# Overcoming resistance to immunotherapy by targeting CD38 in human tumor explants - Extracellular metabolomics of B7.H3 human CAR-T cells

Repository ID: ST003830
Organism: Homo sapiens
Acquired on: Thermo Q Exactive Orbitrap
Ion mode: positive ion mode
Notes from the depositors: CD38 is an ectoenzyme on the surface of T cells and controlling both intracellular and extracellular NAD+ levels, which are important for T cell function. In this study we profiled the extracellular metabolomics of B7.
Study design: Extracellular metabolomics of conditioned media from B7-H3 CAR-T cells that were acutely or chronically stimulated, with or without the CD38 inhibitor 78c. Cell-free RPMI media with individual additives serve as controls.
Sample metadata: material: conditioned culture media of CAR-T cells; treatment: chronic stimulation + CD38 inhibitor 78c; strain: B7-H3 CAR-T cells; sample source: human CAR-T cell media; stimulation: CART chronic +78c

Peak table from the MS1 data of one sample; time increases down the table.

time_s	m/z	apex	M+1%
1068	75.200	3.5e5	-
1068	79.647	3.5e5	-
1069	448.851	1.6e6	-
1069	274.936	1.5e6	-
1069	554.815	1.2e6	-
1069	870.702	9.4e5	-
1069	170.950	8.5e5	-
1069	317.916	8.0e5	-
1069	815.748	7.6e5	-
1069	274.890	6.4e5	-
1069	212.033	6.0e5	-
1069	357.909	4.2e5	-
1069	887.269	4.0e5	-
1069	70.754	3.7e5	-
1069	77.643	3.5e5	-
1070	833.786	1.9e6	-
1070	274.923	1.2e6	-
1070	234.928	1.1e6	-
1070	605.793	1.1e6	-
1070	541.820	1.1e6	-
1070	601.848	7.3e5	-
1070	583.810	5.5e5	-
1070	660.779	5.1e5	-
1070	253.932	4.6e5	-
1070	243.287	4.5e5	-
1070	976.666	3.4e5	-
1071	144.928	3.1e6	-
1071	487.843	1.7e6	-
1071	581.838	1.1e6	-
1071	667.794	9.1e5	-
1071	645.811	9.1e5	-
1071	539.847	7.7e5	-
1071	848.720	7.1e5	-
1071	792.295	6.4e5	-
1071	678.772	6.2e5	-
1071	594.833	5.2e5	-
1071	497.856	4.4e5	-
1071	435.856	3.6e5	-
1072	699.769	3.7e5	-
1073	168.939	5.5e5	-
1073	466.888	4.1e5	-
1075	128.965	6.4e5	-
1076	128.949	3.7e6	-
1076	128.971	5.7e5	-
1077	128.938	5.8e5	-
1078	146.926	3.5e6	-
1078	830.780	4.9e5	-
1078	407.189	4.6e5	-
1078	746.799	3.6e5	-
1079	900.768	5.3e5	-
1079	820.731	4.4e5	-
1079	144.138	3.9e5	-
1080	568.785	2.8e6	9
1080	502.839	2.2e6	-
1080	524.821	1.8e6	-
1080	586.822	1.8e6	-
1080	608.777	1.6e6	-
1080	670.804	1.5e6	-
1080	608.803	1.4e6	-
1080	630.785	1.4e6	-
1080	546.804	1.4e6	-
1080	542.858	1.3e6	-
1080	436.841	9.8e5	-
1080	652.767	9.6e5	-
1080	374.866	8.3e5	-
1080	736.749	7.6e5	-
1080	798.750	7.6e5	-
1080	838.767	7.4e5	-
1080	922.750	4.9e5	-
1080	626.839	4.3e5	-
1080	780.712	4.2e5	-
1080	842.712	3.7e5	-
1080	714.740	3.6e5	-
1081	692.785	1.4e6	-
1081	732.804	1.2e6	-
1081	564.840	1.2e6	-
1081	714.767	1.2e6	-
1081	674.748	1.1e6	-
1081	648.822	9.7e5	-
1081	754.785	6.4e5	-
1081	357.859	6.1e5	-
1081	776.766	6.0e5	-
1081	816.786	5.4e5	-
1081	710.821	4.0e5	-
1083	105.042	3.2e6	-
1083	83.060	1.5e6	-
1084	358.853	1.2e6	-
1084	646.759	7.6e5	-
1084	144.921	7.2e5	-
1084	668.741	4.4e5	-
1085	224.913	3.4e6	-
1085	440.839	3.1e6	-
1085	480.857	1.6e6	-
1085	584.759	1.5e6	-
1085	518.787	1.4e6	-
1085	330.877	1.4e6	-
1085	562.777	7.6e5	-
1085	624.750	6.3e5	-
1085	708.759	5.5e5	-
1085	730.742	4.9e5	-
1085	690.722	4.4e5	-
1085	814.724	3.4e5	-
1086	478.795	3.4e6	7
1086	268.902	2.5e6	-
1086	312.892	1.6e6	-
1086	456.813	1.4e6	-
1086	186.918	1.3e6	-
1086	518.813	1.1e6	-
1086	396.874	9.5e5	-
1086	686.777	8.6e5	-
1086	540.796	8.6e5	-
1086	624.776	8.4e5	-
1086	228.910	8.3e5	-
1086	600.733	8.0e5	-
1086	664.795	6.8e5	-
1086	580.814	6.2e5	-
1086	346.851	5.3e5	-
1086	748.777	4.8e5	-
1086	140.972	4.5e5	-
1086	578.751	4.1e5	-
1086	770.758	3.9e5	-
1086	586.759	3.6e5	-
1087	350.848	2.6e6	-
1087	434.831	1.9e6	-
1087	494.769	1.8e6	7
1087	496.831	1.0e6	-
1087	558.831	8.6e5	-
1087	534.761	8.5e5	-
1087	602.796	7.7e5	-
1087	412.848	7.1e5	-
1087	702.751	4.6e5	-
1087	662.733	4.1e5	-
1087	618.769	4.0e5	-
1087	640.751	3.9e5	-
1087	724.733	3.9e5	-
1088	144.922	1.0e6	-
1088	574.805	4.9e5	-
1088	534.787	4.6e5	-
1090	328.866	8.0e5	-
1090	240.886	6.9e5	-
1090	512.806	5.6e5	-
1090	430.795	4.4e5	-
1090	550.736	4.0e5	-
1091	388.804	3.5e6	4
1091	428.797	2.5e6	-
1091	366.822	1.3e6	-
1091	510.743	9.6e5	-
1091	472.787	9.1e5	-
1091	80.954	8.8e5	-
1091	144.923	8.4e5	-
1091	284.876	7.4e5	-
1091	556.769	5.6e5	-
1091	596.788	5.2e5	-
1091	244.884	4.2e5	-
1091	428.821	3.6e5	-
1091	616.706	3.5e5	-
1092	404.778	1.3e6	-
1092	450.805	9.9e5	-
1092	344.840	3.9e5	-
1093	216.868	2.2e6	-
1093	338.806	1.6e6	-
1093	444.771	8.6e5	-
1093	382.796	6.8e5	-
1093	488.761	4.5e5	-
1093	528.779	3.7e5	-
1094	466.779	4.8e5	-
1094	218.866	4.7e5	-
1094	340.804	4.4e5	-
1095	298.814	2.1e6	-
1095	96.928	1.1e6	-
1095	300.812	5.7e5	-
1095	526.717	4.1e5	-
1095	354.780	3.5e5	-
1100	250.051	2.3e6	-
1103	78.956	3.5e6	-
1103	210.089	5.5e5	-
1105	128.071	2.2e6	-
1107	130.159	3.5e6	8
1107	202.217	2.4e6	10
1107	200.201	8.6e5	-
1107	158.154	6.0e5	-
1107	272.113	6.0e5	-
1107	340.882	5.1e5	-
1107	146.154	4.3e5	-
1109	130.086	4.0e5	-
1112	360.170	9.4e5	8
1125	544.248	4.1e5	24
1128	124.087	2.2e6	-
1138	290.124	1.6e6	14
1138	228.196	4.9e5	-
1139	168.139	4.7e5	11
1140	327.651	4.0e5	-
1142	234.918	3.5e6	-
1142	274.911	3.0e6	-
1142	340.882	1.5e6	-
1142	168.946	1.4e6	-
1142	380.875	9.7e5	-
1142	446.847	6.2e5	-
1142	194.115	4.8e5	-
1142	486.840	3.7e5	-
